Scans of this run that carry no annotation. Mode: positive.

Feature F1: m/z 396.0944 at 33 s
84.9606;0.03
98.9765;0.08
110.9767;0.04
116.9861;0.07
128.9876;0.08
134.9982;0.03
146.9985;0.06
147.0460;0.05
150.0571;0.03
160.0392;0.05
170.9986;0.04
185.0420;0.23
203.0557;0.04
219.0178;0.43
224.0234;0.05
231.0476;1.00
232.0511;0.09
237.0282;0.52
238.0355;0.04
266.0344;0.04
275.9973;0.03
278.0380;0.03
302.0330;0.05
368.0741;0.06
396.0932;0.74

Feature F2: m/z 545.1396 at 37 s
109.0295;0.04
161.0210;1.00
162.0261;0.03
202.0730;0.06
234.0373;0.92
235.0446;0.12
257.7430;0.03
334.0955;0.50
335.0953;0.09
336.0732;0.09

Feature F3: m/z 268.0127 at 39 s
84.9598;0.33
89.0243;0.09
116.9664;0.14
123.0440;0.13
130.9818;0.47
133.0520;0.10
136.0619;0.18
155.0016;0.36
157.0195;0.07
158.9963;0.11
161.0141;0.08
164.0166;0.36
165.0566;0.07
168.9831;0.09
173.0122;0.67
175.0281;0.15
180.0115;0.77
181.0522;0.09
182.0271;0.18
182.9990;0.16
186.9915;0.41
190.0343;0.06
191.0255;0.15
196.9921;0.13
201.0068;0.36
205.0021;0.27
219.0177;0.56
226.9896;0.08
237.0286;0.15
240.0215;0.07
244.9966;0.66
246.0030;0.06
250.9664;0.13
263.0071;1.00
264.0106;0.10
268.0124;0.13

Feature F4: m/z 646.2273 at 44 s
100.0757;0.12
244.0582;0.13
303.0995;0.05
303.1310;1.00
304.1344;0.20
366.0856;0.04

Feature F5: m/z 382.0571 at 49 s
85.0292;0.04
110.0611;0.13
110.0722;0.04
111.0450;0.06
130.0510;0.04
138.0550;0.53
139.0390;0.37
139.0593;0.04
140.0441;0.03
141.0533;0.05
153.0559;0.06
156.0781;0.03
166.0521;0.16
175.0775;0.06
185.0422;1.00
186.0476;0.06
203.0551;0.38
203.0728;0.23
212.0253;0.06
216.0679;0.04
219.0208;0.13
220.0751;0.06
231.0507;0.40
231.0701;0.05
237.0293;0.04
258.0795;0.06
259.0636;0.16
263.0913;0.59
264.0973;0.12
291.0854;0.36
304.0873;0.04
336.0324;0.04

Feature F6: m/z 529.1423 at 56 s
161.0234;0.24
234.0412;0.15
318.0949;1.00
319.0972;0.16

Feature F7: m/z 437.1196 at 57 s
110.0610;0.10
138.0551;0.44
139.0407;0.19
149.0242;0.15
152.0723;0.17
154.0511;0.05
163.0411;0.19
166.0501;1.00
167.0548;0.07
168.8028;0.04
208.0633;0.27
227.1273;0.09
237.0093;0.07
258.0788;0.17
262.1096;0.06
276.0902;0.09
289.0884;0.04
290.1071;0.21
317.0786;0.05
318.1025;0.26
336.1131;0.08
429.0749;0.06

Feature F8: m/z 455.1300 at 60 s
110.0601;0.19
138.0550;1.00
139.0390;0.10
139.0605;0.06
152.0707;0.22
157.0515;0.06
163.0412;0.06
166.0500;0.65
167.0554;0.06
171.0654;0.17
196.0605;0.09
203.0732;0.16
208.0605;0.29
216.0658;0.08
220.0762;0.06
226.0749;0.05
230.0815;0.11
244.0608;0.08
248.0712;0.05
258.0761;0.27
259.0635;0.09
262.1109;0.06
263.0910;0.51
264.0937;0.12
276.0909;0.11
290.1022;0.19
291.0906;0.42
292.0893;0.09
303.1024;0.06
304.0869;0.06
314.0657;0.09
317.0768;0.11
318.0996;0.10
332.0756;0.13
364.1039;0.08
382.1211;0.06

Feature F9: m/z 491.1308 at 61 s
84.0817;0.04
98.0971;0.04
102.9914;0.03
155.1191;0.07
161.0211;0.37
168.0317;0.45
185.0444;0.07
192.0659;0.05
198.9643;0.03
229.2063;0.05
247.0784;0.04
249.0632;0.04
251.0714;0.05
265.0889;0.06
266.0687;0.14
329.0838;1.00
330.0926;0.36
340.0836;0.06
403.1146;0.05
418.1120;0.62
419.1218;0.19
450.2415;0.05
464.2629;0.04
465.5378;0.04
491.1348;0.46

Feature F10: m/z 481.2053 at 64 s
140.0682;0.13
277.1292;0.57
278.1371;0.08
302.1238;0.30
303.1300;0.04
319.1510;1.00
320.1542;0.22
481.2031;0.34

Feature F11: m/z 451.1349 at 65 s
77.0195;0.05
85.0294;0.07
113.0222;0.05
138.0564;0.05
140.0682;1.00
150.0578;0.07
163.0405;0.06
166.0519;0.29
168.0676;0.08
189.9483;0.06
196.0629;0.06
197.0886;0.07
203.0749;0.05
230.0845;0.07
257.8278;0.06
258.0787;0.19
272.0961;0.08
290.1046;0.11
300.0912;0.06
309.9130;0.05
318.1009;0.09
328.0851;0.06
349.0247;0.06
350.1313;0.07

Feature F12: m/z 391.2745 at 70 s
100.0768;0.06
112.1132;0.11
129.1386;0.07
147.0440;0.09
149.0234;1.00
150.0270;0.09
166.0500;0.14
167.0338;0.10
171.1506;0.03
194.0448;0.87
195.0481;0.13
197.1315;0.06
204.1022;0.08
212.0553;0.26
231.1203;0.11
232.0111;0.04
245.2372;0.06
254.1863;0.08
256.2057;0.10
271.2129;0.18
272.2210;0.04
391.2704;0.82

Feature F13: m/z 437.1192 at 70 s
110.0612;0.10
122.0612;0.04
123.0450;0.04
138.0551;0.36
139.0389;0.16
149.0255;0.10
152.0720;0.04
166.0499;1.00
167.0556;0.08
175.0762;0.06
203.0731;0.09
208.0635;0.03
216.0680;0.04
230.0834;0.04
244.0629;0.07
248.0959;0.03
258.0801;0.13
276.0908;0.09
286.0743;0.04
390.0507;0.05
391.0562;0.04

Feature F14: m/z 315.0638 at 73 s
84.9604;0.06
109.0534;0.18
124.0395;0.14
125.0072;0.07
152.0347;0.04
153.0024;0.09
169.0214;0.09
170.0268;0.20
180.0148;0.03
180.0290;0.22
208.0093;0.07
216.1256;0.03
224.0263;0.03
225.9965;0.05
226.0170;1.00
227.0196;0.12
232.9314;0.04
250.9409;0.04
252.0216;0.07

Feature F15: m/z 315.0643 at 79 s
109.0534;0.12
124.0406;0.14
125.0066;0.05
152.0354;0.04
153.0024;0.09
159.0672;0.12
169.0207;0.05
170.0268;0.21
176.0940;0.13
180.0156;0.04
180.0317;0.22
208.0096;0.04
216.1235;0.51
225.9964;0.05
226.0170;1.00
227.0232;0.11
232.9309;0.04
250.9412;0.03

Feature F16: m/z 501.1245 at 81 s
76.0225;0.11
86.0067;0.07
104.0165;0.26
110.0610;0.04
116.0175;0.03
130.0511;0.04
132.0123;0.03
138.0551;0.14
140.0682;1.00
141.0736;0.09
143.0275;0.34
162.0244;0.09
166.0524;0.11
171.0246;0.08
177.0351;0.09
179.0508;0.08
189.0328;0.95
190.0366;0.06
207.0461;0.04
215.0510;0.08
217.0625;0.04
233.0614;0.03
261.0547;0.15
269.0620;0.04

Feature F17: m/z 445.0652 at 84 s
84.0451;0.03
98.9764;0.08
116.9867;0.04
129.0670;0.05
130.0513;0.05
161.0132;0.04
171.0110;1.00
179.0188;0.12
180.0670;0.03
196.0457;0.10
197.0294;0.15
208.0605;0.38
209.0671;0.08
219.0183;0.26
237.0324;0.16
273.0322;0.09
291.0432;0.11
300.0562;0.05
317.0853;0.11
339.0430;0.04
371.0947;0.04
399.0671;0.09
417.0705;0.14

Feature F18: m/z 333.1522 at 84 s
86.0965;0.19
87.1008;0.02
109.9150;0.01
137.0608;0.02
145.9293;0.01
156.0780;0.01
166.9659;0.01
167.0716;0.02
171.1009;0.02
177.0566;0.01
269.9842;0.01
280.1166;0.01
294.8468;0.01
301.9402;0.01
333.1516;1.00

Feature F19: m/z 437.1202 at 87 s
110.0605;0.15
123.0450;0.04
138.0568;0.44
139.0390;0.14
147.0456;0.04
149.0258;0.04
152.0724;0.03
166.0500;1.00
167.0556;0.09
175.0769;0.03
194.0467;0.07
208.0622;0.07
216.0693;0.03
230.0840;0.04
258.0784;0.04
276.0898;0.03
392.2794;0.06

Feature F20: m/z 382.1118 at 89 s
91.8796;0.01
91.9277;0.01
130.0878;0.02
138.0568;0.05
139.0405;0.03
140.0684;0.12
166.0520;0.02
177.0575;0.02
185.0449;0.06
198.7913;0.01
220.0585;0.36
221.0640;0.01
224.2238;0.01
263.0038;0.02
263.0949;0.01
382.1111;1.00

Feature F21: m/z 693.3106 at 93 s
299.0581;0.04
531.2682;0.04
555.2607;0.28
556.2619;0.18
573.2695;1.00
574.2717;0.40

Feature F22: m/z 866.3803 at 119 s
84.0809;0.05
98.0965;0.09
100.0757;0.07
112.1121;0.03
155.1180;0.07
169.1336;0.05
214.1915;0.07
229.2024;0.03
251.0702;0.11
265.0858;0.08
322.1436;0.04
348.1226;0.04
476.2561;0.04
493.2812;1.00
494.2842;0.37
495.2871;0.05

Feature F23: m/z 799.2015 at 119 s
166.0503;0.03
185.0422;0.89
186.0458;0.07
191.0554;0.15
203.0526;0.18
209.9852;0.04
218.0427;0.03
231.0477;0.49
232.0512;0.04
246.0370;0.03
266.9825;0.04
396.0907;0.15
397.0934;0.03
409.0986;0.03
426.1010;1.00
427.1043;0.22

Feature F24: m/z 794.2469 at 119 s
137.0473;0.03
153.0546;0.05
166.0500;0.17
181.0370;0.11
194.0449;0.19
196.0605;0.61
197.0639;0.07
212.0554;0.12
224.0556;1.00
225.0593;0.13
242.0660;0.51
243.0692;0.06

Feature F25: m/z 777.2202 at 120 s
110.0601;0.05
123.0442;0.05
137.0474;0.05
138.0552;0.04
153.0546;0.05
166.0500;0.88
167.0535;0.08
181.0370;0.11
194.0450;1.00
195.0485;0.11
196.0606;0.59
197.0641;0.06
212.0555;0.39
213.0588;0.04
224.0556;0.95
225.0594;0.12
242.0660;0.22

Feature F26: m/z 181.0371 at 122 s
80.0133;0.02
95.0129;0.06
113.9638;0.21
131.9745;0.09
135.0441;0.07
137.0115;0.14
137.0474;0.04
138.0556;0.04
141.9589;0.04
145.0286;0.08
146.0169;0.16
150.0551;0.04
153.0544;0.04
159.9694;0.05
163.0392;0.42
164.0439;0.05
165.0401;0.05
166.0137;0.81
166.0503;0.05
167.0173;0.07
181.0371;1.00

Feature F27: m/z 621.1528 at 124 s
107.0504;0.05
127.0395;0.03
130.0879;0.05
137.0234;0.14
166.0498;0.06
185.0190;0.05
185.0423;1.00
186.0458;0.07
203.0527;0.17
216.0304;0.05
219.0211;0.06
231.0254;0.05
231.0477;0.68
232.0545;0.06
237.0322;0.05
266.9832;0.07
287.0547;0.44
288.0630;0.04
329.0554;0.07
339.0925;0.05
356.1136;0.23
357.0672;0.05
357.1211;0.03
371.0644;0.08
374.1234;0.10
379.0952;0.04
396.0430;0.04
396.0904;0.77
397.0930;0.16

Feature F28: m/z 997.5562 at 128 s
98.0965;0.05
155.1180;0.09
214.1915;0.04
229.2025;0.06
251.0702;0.06
265.0858;0.17
450.2388;0.04
464.2544;0.05
493.2812;1.00
494.2841;0.35
505.2809;0.07

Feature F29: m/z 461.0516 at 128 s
84.9599;0.80
102.9704;0.17
120.9808;0.08
136.0396;0.06
166.0501;0.22
185.0126;0.05
194.0128;0.17
198.0080;0.06
206.0158;0.06
208.9999;0.17
210.0102;0.05
212.0233;0.19
214.0155;0.08
215.0228;0.11
224.0234;0.64
225.0265;0.05
226.0393;0.05
227.0105;0.09
228.0179;0.14
240.0181;0.48
241.0284;0.08
242.0339;0.37
250.0025;0.05
258.0285;0.38
259.0332;0.07
265.0860;0.04
268.0123;0.13
277.9970;0.54
279.0003;0.08
296.0075;0.46
297.0161;0.06
301.0703;1.00
369.0393;0.06
387.0503;0.13
388.0616;0.04
405.0620;0.05

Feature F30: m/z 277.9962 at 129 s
84.9599;1.00
86.0966;0.05
102.9704;0.24
120.9810;0.11
228.0180;0.03
277.9972;0.05

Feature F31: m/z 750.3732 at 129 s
98.0965;0.04
155.1181;0.08
214.1919;0.04
229.2029;0.05
251.0702;0.05
265.0858;0.14
450.2385;0.04
464.2543;0.05
493.2812;1.00
494.2844;0.38
495.2885;0.04

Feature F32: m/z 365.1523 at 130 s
91.0543;0.10
119.0493;0.47
120.0574;0.34
121.0603;0.03
145.0287;0.06
146.0365;0.07
219.0810;0.03
237.0916;0.03
247.0795;0.04
265.0468;0.03
265.0591;0.04
265.0859;1.00
266.0893;0.23
291.0650;0.03
365.1555;0.18

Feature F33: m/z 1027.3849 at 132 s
155.1183;0.05
229.2032;0.03
265.0863;0.07
287.0548;1.00
288.0582;0.16
493.2813;0.61
494.2847;0.22
535.1086;0.24
536.1117;0.07

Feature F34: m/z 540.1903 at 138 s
93.0336;0.13
106.0414;0.09
121.0648;0.15
125.0597;0.08
149.0598;0.43
150.0634;0.04
153.0910;0.14
177.0547;0.35
178.0581;0.04
181.0859;0.31
182.0894;0.04
191.0702;0.03
209.0809;1.00
210.0843;0.14
223.0424;0.07

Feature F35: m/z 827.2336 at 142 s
83.0105;0.04
95.0104;0.12
96.0182;0.13
97.0261;0.13
113.0209;0.16
114.0291;0.07
125.0210;0.12
127.0366;0.11
128.0445;0.13
139.0366;0.04
141.0522;0.15
156.0393;0.05
157.0473;0.17
158.0552;0.10
168.0392;0.04
169.0472;0.26
185.0421;0.34
186.0497;0.13
200.0316;0.03
203.0525;0.03
218.0416;0.05
230.0424;0.13
231.0475;0.31
246.0372;0.28
260.0527;0.08
266.9821;0.04
277.0551;0.06
379.0876;0.40
380.0916;0.08
409.0981;1.00
410.1030;0.31
411.1065;0.04
440.1165;0.27
441.1186;0.06

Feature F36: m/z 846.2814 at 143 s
95.0104;0.08
96.0182;0.10
97.0261;0.09
113.0210;0.09
114.0292;0.04
125.0210;0.07
127.0368;0.07
128.0445;0.08
141.0522;0.08
156.0393;0.03
157.0473;0.11
158.0551;0.05
169.0472;0.17
185.0421;0.34
186.0496;0.07
200.0318;0.05
216.0271;0.04
230.0424;0.05
231.0476;0.31
379.0876;1.00
380.0915;0.23
381.0938;0.03
410.1061;0.14

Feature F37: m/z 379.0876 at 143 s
79.0162;0.04
83.0105;0.21
95.0104;0.47
96.0183;0.44
97.0261;0.58
98.0348;0.04
107.0116;0.08
110.0351;0.07
111.0063;0.04
111.0421;0.10
112.0143;0.07
113.0209;0.56
114.0293;0.15
123.0427;0.04
125.0211;0.38
126.0302;0.05
127.0367;0.35
128.0445;0.21
139.0366;0.14
141.0522;0.55
151.0385;0.06
155.0334;0.06
156.0396;0.09
157.0473;0.45
158.0551;0.10
168.0412;0.05
169.0473;1.00
170.0530;0.05
185.0446;0.09
186.0504;0.10
200.0351;0.05
203.0525;0.14
216.0270;0.12
218.0450;0.05
379.0877;0.23

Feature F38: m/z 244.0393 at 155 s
123.0814;0.03
169.0885;0.09
179.9968;0.21
197.0144;0.08
198.0074;1.00
199.0133;0.09
216.0182;0.21
221.0259;0.03
227.1312;0.04

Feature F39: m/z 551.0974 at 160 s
81.0337;0.04
85.0286;0.10
87.0078;0.03
97.0285;0.03
105.0182;0.03
109.0285;0.06
127.0390;0.10
159.0290;0.05
163.0391;0.06
303.0494;1.00
304.0527;0.20
308.0634;0.03
326.0736;0.04
338.0734;0.05
350.0744;0.06
376.0898;0.04
380.0848;0.07
392.0849;0.06
394.0998;0.04
406.0999;0.06
410.0953;0.05
424.1106;0.03
428.1055;0.04
434.0953;0.05
448.1110;0.03
452.1058;0.04
460.1110;0.05
470.1165;0.05
478.1213;0.05
496.1323;0.12
497.1343;0.06
514.1423;0.08
515.1442;0.05

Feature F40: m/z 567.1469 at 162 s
95.0494;0.03
110.0601;0.12
122.0601;0.05
123.0440;0.04
127.0392;0.04
138.0550;0.38
139.0586;0.03
166.0500;1.00
167.0535;0.10
194.0449;0.26
195.0481;0.03

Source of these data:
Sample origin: Zea mays with Bacillus subtilis
Acquired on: Q-Exactive
Preparation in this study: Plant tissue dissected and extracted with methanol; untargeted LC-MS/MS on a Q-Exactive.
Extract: methanol
Material: corn plant tissue
Treatment: Bacillus subtilis inoculation
Dataset: Corn-Bacillus Interaction V
